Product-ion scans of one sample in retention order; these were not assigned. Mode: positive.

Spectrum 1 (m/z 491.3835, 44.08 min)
Peak m/z          RelativeIntensity
123.0539          4.2
154.9258          14.9
165.1147          3.8
181.1693          2.4
263.3180          2.4
270.2372          4.0
279.3329          3.9
319.2046          2.4
321.3793          2.9
333.3130          3.7
337.3387          2.6
346.2598          2.2
349.3239          2.3
359.2225          3.9
389.3553          3.9
394.2159          3.0
407.1282          3.1
409.2375          3.2
417.4274          11.8
421.4720          2.9
431.3343          27.0
435.3045          13.4
449.8876          5.9
455.5126          8.2
463.5240          3.2
464.3006          3.4
473.4754          100.0
474.4301          20.4

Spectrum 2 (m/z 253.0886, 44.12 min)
Peak m/z          RelativeIntensity
59.0127           34.9
97.0750           3.0
109.1110          4.3
120.8614          2.6
123.1049          7.1
127.0441          2.9
138.1338          6.1
139.0582          4.3
151.1046          8.5
163.0743          3.1
165.0206          7.9
169.0095          7.9
177.0374          7.0
178.1321          12.1
179.1606          14.8
189.1353          2.6
192.9858          39.2
194.9582          76.2
196.1103          17.7
197.1428          13.9
207.1656          6.8
210.9614          73.2
217.2335          23.3
218.1422          6.1
225.2231          2.6
234.1700          2.7
235.1400          100.0
236.2412          23.1

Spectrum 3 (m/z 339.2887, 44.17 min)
Peak m/z          RelativeIntensity
81.0928           19.1
83.0315           15.1
93.1261           8.5
95.0208           25.2
97.1106           17.4
107.0951          9.7
109.1069          26.9
111.1513          12.0
121.0918          22.3
123.1376          18.6
135.1320          33.3
149.1365          16.2
151.1657          10.5
163.1183          18.1
165.1975          7.9
167.1188          8.1
177.1826          8.1
181.1304          11.1
191.1195          12.1
213.1756          8.5
247.1711          47.7
251.2315          7.1
265.2268          100.0
279.2617          12.3
303.2955          19.7
321.3195          84.0
322.3857          24.3
339.2845          65.4

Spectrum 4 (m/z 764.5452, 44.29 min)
Peak m/z          RelativeIntensity
184.0136          100.0
198.9550          2.0
339.3672          4.1
401.3440          2.8
498.1915          2.8
524.4675          4.2
623.6654          48.7
746.7028          11.8

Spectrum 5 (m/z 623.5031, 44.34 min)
Peak m/z          RelativeIntensity
181.1941          4.6
197.0583          4.9
213.1343          6.1
239.0913          6.8
313.2638          13.9
320.0987          4.5
337.2990          5.3
339.2720          14.4
367.3283          7.9
416.3103          10.3
417.2480          13.5
511.3199          7.5
535.5888          7.4
547.6036          5.5
549.5258          5.3
563.4014          9.0
564.4348          4.8
565.5075          13.8
567.3209          74.7
568.3978          6.2
571.8675          4.5
587.7269          4.0
588.6036          4.0
605.5446          25.7
606.5528          24.0
607.5748          3.9
614.8179          6.8
623.4969          100.0

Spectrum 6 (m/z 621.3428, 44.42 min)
Peak m/z          RelativeIntensity
149.0361          0.7
159.0800          0.6
161.0967          1.2
213.1644          0.7
215.1429          2.8
223.0516          2.3
225.0677          10.9
227.2002          0.5
229.0989          7.2
239.0836          9.1
241.1940          0.6
271.2060          4.2
279.1149          4.1
281.1303          2.7
285.1617          1.3
295.1459          1.2
335.1766          2.1
337.1931          5.9
351.2094          1.3
415.1801          20.8
433.1534          3.0
453.1222          3.1
509.1852          6.7
565.2977          0.9
621.3491          100.0

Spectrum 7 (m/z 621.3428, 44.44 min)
Peak m/z          RelativeIntensity
160.9989          5.5
173.0274          2.6
215.1482          3.2
224.9842          21.4
229.0422          9.0
239.0087          15.6
240.0760          2.5
241.2424          5.8
271.1401          8.2
279.0698          3.9
281.1809          5.1
295.0827          4.2
335.1697          11.8
337.1906          18.3
338.3155          2.8
351.2432          4.7
415.1905          100.0
416.2000          18.2
433.1908          6.3
509.2621          25.7
561.5150          2.0
563.4875          3.2
565.2908          76.9
566.4067          5.2
603.6429          12.1
604.5931          2.3

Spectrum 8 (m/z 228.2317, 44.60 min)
Peak m/z          RelativeIntensity
74.0795           7.0
83.0426           4.0
88.1134           15.6
92.9572           5.2
97.0908           15.2
99.9635           7.0
109.0802          3.5
114.1001          3.4
116.1590          8.5
121.1133          4.6
126.0752          3.5
128.0933          37.5
130.0939          4.3
131.0215          5.3
144.0074          8.3
168.0367          30.8
169.0530          11.8
170.1236          16.9
182.2290          3.3
183.1343          3.2
185.1711          4.0
186.9224          8.0
191.1179          5.9
192.1748          35.1
193.1526          15.9
200.1554          18.9
210.1460          100.0
211.1775          73.1

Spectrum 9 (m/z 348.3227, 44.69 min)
Peak m/z          RelativeIntensity
104.9406          1.6
179.9202          1.8
289.2804          2.1
330.3083          1.8
348.3239          100.0

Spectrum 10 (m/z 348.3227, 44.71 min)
Peak m/z          RelativeIntensity
129.1382          4.1
137.0675          11.5
148.9119          7.1
152.1393          10.8
192.1358          6.1
205.1784          19.2
207.0728          12.1
211.1386          14.5
225.0548          4.5
229.1380          23.2
230.1305          11.0
234.2089          6.5
272.2563          9.4
278.0786          18.3
284.9032          6.6
288.2162          38.9
289.3159          14.0
291.2760          15.7
292.3101          19.9
302.3602          33.4
303.0921          12.2
304.7966          28.7
307.2655          20.0
318.2478          3.8
330.2633          100.0
331.2634          30.5
334.8027          11.7
340.3443          8.5

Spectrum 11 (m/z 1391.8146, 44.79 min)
Peak m/z          RelativeIntensity
514.6052          26.2
775.4291          46.4
776.1447          50.6
782.8608          47.9
837.6201          28.4
842.8671          36.7
879.5370          28.4
882.5171          27.6
913.6647          27.6
922.4694          32.5
970.5265          36.5
993.1411          23.3
1006.1395         29.2
1023.6360         58.1
1037.1938         23.3
1053.7061         28.6
1078.0674         26.6
1090.2253         27.5
1107.9807         46.2
1109.5465         28.7
1119.7152         56.9
1135.5500         23.1
1214.2002         43.1
1217.6426         40.5
1247.0973         61.1
1315.0830         29.5
1354.8064         100.0
1373.9595         30.6

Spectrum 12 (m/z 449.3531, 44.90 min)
Peak m/z          RelativeIntensity
83.0515           7.4
84.0480           5.9
85.0364           44.2
86.0636           28.1
99.0607           33.2
100.0612          13.0
123.0670          8.9
141.0171          83.8
142.0173          82.9
143.0965          21.8
148.9940          10.3
149.9576          10.1
150.9394          7.2
166.9158          8.9
168.0338          6.6
288.9383          17.9
290.1309          45.5
291.1393          47.2
307.2102          31.3
308.1597          85.7
309.1624          100.0
335.2607          5.3
389.3234          7.9
391.4777          9.5
393.3485          4.7
403.3842          5.8
413.3547          10.4
431.3778          88.1

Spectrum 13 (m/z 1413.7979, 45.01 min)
Peak m/z          RelativeIntensity
696.3055          18.7
697.3256          18.6
1266.8424         100.0
1267.7441         52.3
1268.7997         22.3

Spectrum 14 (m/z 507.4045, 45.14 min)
Peak m/z          RelativeIntensity
193.1396          2.8
221.0823          2.8
225.0470          3.2
253.1411          4.3
255.1548          2.5
321.0243          3.5
349.4278          2.7
379.3784          2.6
391.2702          4.7
395.2628          2.9
407.4075          3.1
409.3595          4.0
421.4894          4.2
433.4455          4.3
435.4618          2.6
447.4821          7.8
448.4753          7.2
449.4008          4.4
450.1033          5.2
461.6729          2.7
463.3400          3.3
464.2738          2.5
471.4702          7.4
479.5345          3.9
489.4295          100.0
490.4951          26.1

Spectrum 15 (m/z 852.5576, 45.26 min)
Peak m/z          RelativeIntensity
183.9940          53.4
286.8397          7.1
353.3011          8.5
406.5015          68.5
421.3520          7.7
457.2845          6.8
469.5375          11.5
528.6739          11.7
554.5948          9.2
597.2962          7.3
653.6664          79.3
667.6500          14.5
674.7838          7.7
700.7173          18.6
711.7928          16.3
717.6087          8.7
752.5807          7.9
754.8214          15.0
765.5583          63.5
766.4439          25.0
778.4542          8.0
792.5170          7.7
793.5966          38.6
809.5917          12.4
823.9544          10.2
833.8509          7.6
834.7861          100.0
840.9933          9.8

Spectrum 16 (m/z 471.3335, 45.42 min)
Peak m/z          RelativeIntensity
171.0053          6.4
172.0087          3.0
189.0163          2.4
329.1726          22.7
330.1760          41.5
331.1785          7.0
471.3351          100.0

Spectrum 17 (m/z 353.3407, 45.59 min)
Peak m/z          RelativeIntensity
95.0854           10.3
97.1010           7.9
103.0752          2.5
109.1011          10.8
111.1168          5.7
121.1011          1.9
123.1169          7.7
125.0961          2.3
125.1328          2.1
135.1168          2.7
137.1326          4.0
139.1119          2.4
149.1327          2.8
151.1482          2.3
153.1277          2.6
163.1481          2.5
167.1431          2.1
261.2582          2.2
263.2734          3.2
279.2689          2.1
281.2839          10.8
299.2945          87.4
353.3395          100.0

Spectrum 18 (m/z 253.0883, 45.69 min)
Peak m/z          RelativeIntensity
59.0452           51.1
111.1018          2.5
123.0947          5.5
125.1084          2.3
129.0261          2.6
136.0377          2.5
137.1299          3.2
138.1131          9.4
139.0786          6.6
141.1515          3.1
151.1136          7.1
153.0997          3.2
169.0350          6.5
175.1465          9.0
178.2134          2.2
193.0337          36.0
193.9499          3.0
195.1222          69.5
196.2309          23.6
210.9849          61.9
211.9146          4.7
217.2133          19.1
235.1931          100.0
236.2199          17.9

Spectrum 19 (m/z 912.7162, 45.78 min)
Peak m/z          RelativeIntensity
255.1806          43.0
320.2731          19.6
339.2147          21.2
496.1255          26.3
585.7435          40.5
639.7018          26.2
650.4754          34.0
651.6747          20.5
652.6024          39.1
701.5990          43.9
729.8075          19.7
750.9909          36.5
753.4870          25.9
773.5531          40.8
792.6674          35.8
811.6660          18.9
818.7608          27.4
825.6113          83.0
826.7803          25.2
827.6307          28.6
828.7933          46.7
842.9687          40.8
852.3827          42.8
853.6923          23.1
876.7085          23.4
889.4668          35.2
894.6752          74.1
895.5367          100.0

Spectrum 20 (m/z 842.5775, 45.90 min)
Peak m/z          RelativeIntensity
184.0851          11.5
262.2775          9.9
287.1498          7.5
393.0438          16.2
463.2095          11.6
464.4132          11.3
485.3409          13.2
498.5992          7.5
518.6153          9.1
643.7195          12.5
656.6531          10.3
657.7017          100.0
658.5775          7.1
696.5972          8.2
700.7084          10.1
701.6514          13.1
702.6255          15.8
723.6060          14.6
741.5380          8.0
744.7313          14.3
754.3884          7.2
768.8641          8.2
781.8746          9.1
783.5701          15.1
784.7965          16.6
800.6971          7.1
824.6858          54.6
825.7006          34.1

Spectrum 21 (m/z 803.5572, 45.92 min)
Peak m/z          RelativeIntensity
203.0639          6.5
204.0882          4.9
219.1272          100.0
220.1228          78.0
221.1116          20.5
561.3115          2.8
729.6361          3.1
730.5523          9.8
785.3141          10.7
786.5089          43.7

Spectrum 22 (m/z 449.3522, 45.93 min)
Peak m/z          RelativeIntensity
83.0734           3.2
85.0214           43.1
86.0476           17.4
99.0045           29.2
100.1282          15.0
141.0604          100.0
142.0601          83.3
143.1545          21.4
148.9981          5.7
150.0730          4.9
150.9594          5.6
287.8403          4.0
289.1436          41.9
290.1749          88.6
291.1529          86.2
307.2363          10.9
308.1948          37.0
309.1789          42.2
377.4022          2.4
389.4213          2.7
391.3970          5.0
393.3034          3.3
407.4477          2.3
413.4836          5.3
430.4790          5.5
431.4665          29.9

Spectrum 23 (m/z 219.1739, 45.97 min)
Peak m/z          RelativeIntensity
89.0248           3.9
107.0484          3.3
121.1001          4.5
123.0670          3.6
135.0326          8.4
145.1621          3.3
147.1452          2.5
158.1700          2.7
159.1505          12.2
163.0649          9.0
175.1934          2.4
177.2074          2.8
178.1222          4.9
191.2362          9.2
201.1943          15.7
203.1137          100.0

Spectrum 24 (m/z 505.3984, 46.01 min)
Peak m/z          RelativeIntensity
178.1789          21.6
179.1600          15.1
210.1646          16.5
243.0981          19.5
253.1768          24.1
279.3136          24.3
309.3712          17.9
319.3515          35.0
339.4010          18.6
340.8680          34.8
355.0061          12.9
357.1238          32.8
382.2927          14.9
393.4514          14.4
399.2582          19.1
407.3147          15.8
443.5058          30.6
444.3876          43.5
445.3480          13.1
446.1120          33.6
459.5229          19.3
469.5701          34.8
473.7044          20.3
474.5621          31.0
477.9686          30.3
486.6740          100.0
488.4804          72.4
497.1291          35.9

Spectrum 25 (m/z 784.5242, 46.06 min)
Peak m/z          RelativeIntensity
95.0853           3.2
124.9998          2.9
146.9819          3.2
184.0733          100.0
203.1430          4.2
207.9986          3.2
219.1745          18.7
220.1781          7.1
228.2036          2.1
260.1654          2.7
313.2737          10.8
326.2763          2.1
339.2901          2.1
346.1741          2.4
347.1821          3.1
446.2373          2.2
459.2436          2.3
541.4754          3.8
599.5035          8.5
601.5231          2.4
665.4598          2.2

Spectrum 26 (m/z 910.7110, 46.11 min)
Peak m/z          RelativeIntensity
283.1162          24.6
284.0805          10.3
472.1004          7.8
473.2186          15.1
474.2044          54.0
475.1992          11.1
524.3596          6.7
627.6884          6.7
628.5129          10.5
648.6877          67.9
649.7110          34.7
650.5445          100.0
651.7367          15.4
655.8932          10.6
665.6641          9.2
692.4464          48.0
693.4485          8.4
725.6421          6.9
739.7797          6.8
767.3649          8.3
807.6132          9.5
823.6463          8.6
850.6165          27.2
851.6815          8.2
852.6736          12.3
892.1512          7.9
892.8243          19.6
893.8096          19.1

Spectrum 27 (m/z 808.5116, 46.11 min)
Peak m/z          RelativeIntensity
152.0069          13.5
153.0108          1.2
219.1747          8.7
220.1781          4.6
241.1567          8.4
242.1602          4.3
370.1742          35.4
371.1773          27.0
372.1798          3.8
588.3417          12.3
589.3442          29.8
590.3478          8.7
808.5139          100.0

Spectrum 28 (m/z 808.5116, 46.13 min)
Peak m/z          RelativeIntensity
241.1570          8.1
242.1857          4.4
370.2622          47.0
371.2535          35.8
372.2428          6.0
588.5137          44.1
589.4797          100.0
590.4556          28.2
723.6890          3.0

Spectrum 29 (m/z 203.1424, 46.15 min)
Peak m/z          RelativeIntensity
74.0334           5.6
101.0220          4.8
105.0466          2.9
109.1031          7.9
110.9804          5.8
116.1172          6.3
120.9902          42.2
133.0474          39.3
143.0736          31.3
144.9952          37.4
146.9283          28.5
149.0088          8.0
150.0217          16.8
157.0417          40.0
161.8554          7.3
174.0434          6.2
175.1320          85.1
184.1746          12.6
185.0600          100.0
186.0843          11.4
188.1903          2.8

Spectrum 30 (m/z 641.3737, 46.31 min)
Peak m/z          RelativeIntensity
146.9490          5.4
188.1097          4.3
195.0409          19.8
211.1347          4.4
267.2204          7.4
315.1158          7.6
323.2802          7.2
341.4146          9.7
354.3309          4.2
437.5276          4.1
439.4333          4.3
469.3569          10.4
510.5944          4.0
515.4983          4.8
517.4892          100.0
521.5857          4.2
523.6245          6.1
565.3790          5.5
567.5682          5.9
570.2155          5.1
581.4265          12.2
583.0222          5.5
583.7286          4.4
585.6082          13.5
595.7717          5.5
605.6052          4.6
623.5688          80.6
624.6824          49.4

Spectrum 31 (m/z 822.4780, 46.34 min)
Peak m/z          RelativeIntensity
184.0874          10.3
303.8936          6.4
386.3881          17.3
457.3046          9.1
459.2787          19.5
460.4152          27.5
483.4150          30.7
484.3879          24.4
509.5060          5.9
510.3344          14.1
525.2154          6.5
604.4007          100.0
623.5791          97.7
628.0980          6.3
637.6019          20.2
639.6158          5.3
650.5516          6.9
663.7463          5.6
721.6424          11.8
724.7522          18.4
734.5297          15.5
762.6207          13.8
763.6277          23.5
766.5031          10.6
779.6567          13.6
804.0042          5.8
804.6939          47.6
805.6422          5.5

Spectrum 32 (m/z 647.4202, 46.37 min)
Peak m/z          RelativeIntensity
479.2352          6.2
535.2979          54.7
591.3597          100.0
647.4230          84.8

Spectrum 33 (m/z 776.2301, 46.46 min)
Peak m/z          RelativeIntensity
184.0169          72.8
223.1053          7.3
280.9745          24.0
296.9976          17.9
298.9087          6.5
341.0766          7.1
355.1387          25.7
371.0907          43.3
387.4461          8.1
389.1380          7.5
390.2544          13.0
429.1268          22.8
445.1609          37.2
503.1307          64.9
519.1579          15.2
522.5348          12.8
576.9946          5.3
577.6141          33.7
591.6544          56.0
635.6398          21.6
716.6060          15.5
717.5445          16.5
725.1649          7.7
739.9269          13.4
741.1971          100.0
757.9042          13.4
758.6859          47.0
759.6385          8.5

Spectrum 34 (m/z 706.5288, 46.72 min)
Peak m/z          RelativeIntensity
183.9889          100.0
184.9811          27.7
185.9729          10.6
469.3378          2.2
470.3712          4.1
688.5325          2.1

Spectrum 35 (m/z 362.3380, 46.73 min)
Peak m/z          RelativeIntensity
115.0671          4.4
117.1049          5.2
118.9866          5.3
139.0850          4.6
185.0112          5.3
202.9274          5.9
221.9199          5.9
264.2675          23.6
269.1985          5.6
296.6991          4.7
344.1799          6.7
362.3390          100.0

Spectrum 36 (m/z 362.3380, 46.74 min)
Peak m/z          RelativeIntensity
109.1094          14.9
127.0974          10.8
146.1014          14.2
149.0463          14.6
184.1875          11.6
190.1369          16.1
206.1295          18.6
222.2010          10.2
232.9208          10.8
236.2117          8.8
251.0125          23.8
260.2074          39.2
261.1333          14.8
270.2555          12.1
275.1810          9.3
279.0356          10.1
280.9862          25.5
286.2619          12.8
302.1193          28.2
305.2392          13.9
306.3472          39.8
307.1821          19.6
318.3234          25.6
320.3089          22.3
321.0676          20.1
335.1703          11.3
345.3396          100.0
353.8327          23.4

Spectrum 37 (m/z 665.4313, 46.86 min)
Peak m/z          RelativeIntensity
541.5970          2.3
553.3832          2.7
591.4630          10.9
609.4337          36.9
647.5255          100.0
648.2603          4.4

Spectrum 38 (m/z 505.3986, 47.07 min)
Peak m/z          RelativeIntensity
123.0180          6.4
133.1296          8.8
137.0342          4.9
211.1590          8.0
233.1948          5.5
237.1903          5.3
277.2771          6.1
292.3545          9.3
295.3668          9.8
320.0426          7.9
350.4088          7.1
393.4462          7.4
403.3860          14.2
404.4674          5.3
405.3013          13.2
417.6547          14.7
439.6619          7.4
441.5191          6.4
446.3978          5.6
447.3916          27.2
459.4544          5.7
463.2863          8.0
470.3585          6.9
486.4589          12.0
487.5520          100.0
488.5144          28.7
492.5812          5.9
497.1764          29.8

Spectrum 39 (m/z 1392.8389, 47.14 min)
Peak m/z          RelativeIntensity
662.8011          27.7
665.6934          18.8
673.5182          42.7
723.2673          34.6
726.8329          25.5
739.2317          16.0
845.9480          25.6
874.4105          79.5
875.4791          25.6
881.2850          31.7
900.8232          50.3
988.7327          18.0
1037.8044         31.9
1053.9976         24.5
1056.3461         23.5
1124.6085         91.0
1137.3999         100.0
1138.1183         33.0
1247.8463         55.4
1249.7555         31.3
1287.6250         35.8
1292.9021         34.6
1306.4841         37.3
1320.2916         50.0
1321.1581         39.7
1332.6486         45.1
1374.9098         60.5
1375.8904         25.4

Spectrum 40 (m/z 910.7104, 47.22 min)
Peak m/z          RelativeIntensity
283.1344          76.9
284.1783          26.1
463.2848          25.9
625.3965          18.5
628.7415          28.0
644.5429          23.1
648.5770          42.8
649.7039          35.7
650.6748          100.0
651.6185          24.1
711.7324          24.8
726.6976          35.6
730.6484          23.6
749.5386          17.7
792.5746          18.2
809.5415          34.3
810.9127          22.4
823.6639          17.0
824.5276          16.8
825.6224          17.4
850.5294          59.3
851.5774          17.8
852.5428          30.8
874.6860          18.2
875.5439          24.1
892.6495          69.0
893.6243          37.0
898.6535          24.3

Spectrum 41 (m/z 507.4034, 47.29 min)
Peak m/z          RelativeIntensity
181.1640          2.6
225.1613          4.1
253.0995          3.6
255.2721          3.8
266.0921          2.4
271.2002          2.8
297.1617          2.4
311.3616          2.6
333.3152          2.7
377.3261          3.6
379.1721          2.7
385.2643          2.2
391.2135          2.5
405.4307          2.4
409.4393          6.9
433.4886          5.6
435.4083          13.1
447.4855          19.6
448.3744          7.1
449.9687          15.7
461.5486          11.3
464.6979          2.5
471.5768          12.0
475.5655          3.7
488.5467          9.3
489.5168          100.0
490.4665          17.7
498.4710          3.1

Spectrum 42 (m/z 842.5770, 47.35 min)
Peak m/z          RelativeIntensity
183.9520          17.0
393.1079          20.6
463.2904          16.3
487.3558          8.8
500.6617          16.8
629.5353          14.7
643.6818          14.3
657.6936          45.8
699.6382          11.2
701.5435          11.8
708.5542          8.2
710.6547          8.9
741.5748          100.0
744.4645          18.4
757.5703          14.9
768.6168          29.7
782.6757          41.7
783.6026          8.2
784.6328          15.3
798.7732          17.7
799.8627          15.6
806.6196          10.3
810.5276          11.6
814.6946          9.5
824.4727          65.2
825.4875          22.4
831.2930          12.4
842.5778          96.5

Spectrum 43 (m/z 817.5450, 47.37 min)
Peak m/z          RelativeIntensity
203.1033          4.2
219.1115          100.0
470.2901          2.4
520.3365          2.1
526.3044          12.8
535.6156          2.7
576.2847          15.4
631.8143          2.7
632.4605          17.9
687.1923          4.7
688.4030          33.3
743.6722          13.4
744.5236          67.3
757.7751          2.4
799.6738          6.9
800.6666          3.7
817.5516          14.4

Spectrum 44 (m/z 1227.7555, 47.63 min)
Peak m/z          RelativeIntensity
348.6742          31.6
503.4268          39.3
682.5075          49.6
726.7656          19.4
727.8375          40.0
739.7824          34.5
793.3709          18.6
805.3865          29.5
821.7945          32.5
885.7816          46.3
886.5974          31.2
897.5599          29.7
905.8152          22.7
928.1565          18.2
946.3644          31.6
949.8273          35.6
971.6797          48.8
980.4669          16.9
1038.6923         36.5
1059.6381         29.7
1092.0121         24.5
1126.3438         24.7
1136.2491         21.1
1141.4279         54.5
1142.7523         100.0
1155.5120         19.2
1209.2307         43.7
1210.0719         56.4

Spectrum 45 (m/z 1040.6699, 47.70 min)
Peak m/z          RelativeIntensity
264.2909          2.8
518.6210          6.6
536.6132          40.4
554.6111          8.5
579.9313          2.3
625.5140          2.5
647.2991          3.2
681.7077          2.5
684.3572          2.3
692.5368          2.6
698.7607          7.6
716.6548          2.3
812.4659          3.7
819.6125          2.4
852.9800          2.5
860.7701          29.7
877.6463          3.4
878.7567          13.7
885.7882          3.4
929.6826          5.0
931.6055          2.3
950.0616          3.6
955.6234          7.4
978.8366          2.5
1009.9570         3.0
1020.8396         2.8
1022.1592         18.2
1022.8394         100.0

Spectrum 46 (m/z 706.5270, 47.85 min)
Peak m/z          RelativeIntensity
184.0042          100.0
184.9998          29.3
185.9594          11.8
470.3340          2.6
646.7311          2.1
688.5659          7.0
689.5826          2.1

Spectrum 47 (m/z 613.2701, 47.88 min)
Peak m/z          RelativeIntensity
203.1790          4.0
239.1649          47.5
269.2266          5.3
327.2716          100.0
339.9758          27.5
381.3765          2.6
594.4052          5.9
595.6187          22.5
596.2938          87.3

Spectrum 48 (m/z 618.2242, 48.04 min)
Peak m/z          RelativeIntensity
312.2851          5.4
334.1343          6.4
477.4109          10.5
501.4663          7.5
506.3019          7.7
530.3161          7.1
541.5319          7.2
543.4402          8.3
555.6121          7.8
556.5063          5.5
557.5373          14.1
558.6031          26.8
559.5828          21.1
561.6243          7.1
566.4967          5.1
571.6447          9.3
573.4309          5.2
581.5610          11.5
582.5068          13.0
583.4548          9.5
585.5680          7.2
586.3047          14.4
599.5866          86.3
600.5485          100.0
601.5854          23.7
609.0634          5.3

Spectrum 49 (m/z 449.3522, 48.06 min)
Peak m/z          RelativeIntensity
85.0293           37.3
86.1082           12.8
99.0741           21.7
100.0560          17.0
141.0627          87.5
142.0500          60.7
143.0660          16.7
148.9505          59.4
149.9241          39.6
150.9447          23.7
166.9693          15.9
167.9665          10.7
168.9554          7.7
289.0864          44.0
290.1762          99.2
291.1991          100.0
307.1684          13.9
308.1497          46.4
309.1871          60.6
337.2166          4.6
365.1213          2.6
383.3992          3.8
389.3424          7.5
391.4185          9.8
413.2943          4.6
430.3896          3.6
431.3806          50.6
432.4099          5.5

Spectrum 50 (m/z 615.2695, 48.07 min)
Peak m/z          RelativeIntensity
239.1544          25.7
240.2237          10.5
241.2367          7.9
270.2633          4.0
327.2638          32.3
328.2689          45.9
329.3108          6.1
339.9338          7.1
341.0252          4.0
342.0553          11.9
502.4286          2.0
596.5416          9.3
598.0950          100.0

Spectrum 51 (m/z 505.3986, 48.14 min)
Peak m/z          RelativeIntensity
167.1179          3.5
293.3316          4.8
318.3086          3.6
333.2677          4.5
335.3608          5.0
370.7981          6.2
378.2266          4.7
389.0047          6.1
395.3548          5.6
401.3926          5.9
407.3285          8.8
417.1025          5.0
424.2424          4.7
427.5203          5.9
429.2903          3.7
434.4622          4.2
443.3528          6.0
445.4538          34.9
446.7248          5.3
447.4352          10.0
459.4661          7.7
461.5591          10.4
464.3203          4.3
470.4692          3.7
487.4424          100.0
488.5726          24.3
496.6752          19.5
497.4043          10.8

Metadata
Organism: Homo sapiens
MS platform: LTQ Orbitrap Velos
Study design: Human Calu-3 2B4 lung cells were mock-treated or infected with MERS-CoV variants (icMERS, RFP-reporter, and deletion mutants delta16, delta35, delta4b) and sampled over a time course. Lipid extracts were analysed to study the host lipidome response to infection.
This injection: time: 12 hours; material: Calu-3 2B4 cells; method: lipidomics, positive mode; treatment: mock infection
Data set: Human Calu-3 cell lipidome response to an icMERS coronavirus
